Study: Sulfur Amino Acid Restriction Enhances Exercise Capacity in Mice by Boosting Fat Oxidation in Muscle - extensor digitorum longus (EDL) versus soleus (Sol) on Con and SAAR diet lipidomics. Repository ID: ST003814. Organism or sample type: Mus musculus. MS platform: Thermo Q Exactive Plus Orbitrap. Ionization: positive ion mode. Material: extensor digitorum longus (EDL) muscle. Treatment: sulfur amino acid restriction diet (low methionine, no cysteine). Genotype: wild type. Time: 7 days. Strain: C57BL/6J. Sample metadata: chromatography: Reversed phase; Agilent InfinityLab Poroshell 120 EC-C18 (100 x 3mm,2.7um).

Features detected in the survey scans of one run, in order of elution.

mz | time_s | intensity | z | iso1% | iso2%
293.174 | 643 | 3.3e4 | - | - | -
488.322 | 644 | 4.7e4 | - | - | -
335.221 | 644 | 3.6e4 | - | - | -
741.727 | 644 | 3.5e4 | - | - | -
420.246 | 644 | 3.1e4 | - | - | -
664.643 | 646 | 3.6e4 | - | - | -
571.429 | 647 | 3.8e4 | - | - | -
375.325 | 647 | 3.4e4 | - | - | -
744.697 | 647 | 3.3e4 | - | - | -
324.289 | 647 | 2.8e4 | - | - | -
790.559 | 649 | 1.3e5 | 1 | 59 | -
375.346 | 649 | 6.2e4 | - | - | -
702.400 | 649 | 3.6e4 | - | - | -
430.316 | 649 | 2.8e4 | - | - | -
607.959 | 649 | 2.8e4 | - | - | -
381.297 | 650 | 3.1e5 | 1 | 22 | -
359.315 | 650 | 2.8e5 | 1 | 16 | -
293.283 | 650 | 9.3e4 | - | - | -
371.326 | 650 | 5.3e4 | - | - | -
500.322 | 650 | 2.6e4 | - | - | -
474.313 | 652 | 1.0e5 | - | - | -
547.403 | 652 | 7.5e4 | - | - | -
420.295 | 652 | 5.9e4 | - | - | -
339.325 | 652 | 5.1e4 | - | - | -
591.429 | 652 | 4.9e4 | - | - | -
902.792 | 652 | 4.6e4 | - | - | -
360.237 | 652 | 4.1e4 | - | - | -
472.290 | 652 | 3.9e4 | - | - | -
804.718 | 652 | 3.9e4 | - | - | -
687.604 | 652 | 3.1e4 | - | - | -
500.337 | 653 | 9.9e4 | 1 | 40 | 66
560.395 | 653 | 7.2e4 | - | - | -
697.645 | 653 | 7.0e4 | 1 | 54 | -
282.221 | 653 | 6.8e4 | - | - | -
341.157 | 653 | 6.2e4 | - | - | -
705.636 | 653 | 6.0e4 | - | - | -
305.247 | 653 | 6.0e4 | - | - | -
561.418 | 653 | 5.2e4 | - | - | -
534.327 | 653 | 5.1e4 | - | - | -
440.279 | 653 | 5.0e4 | - | - | -
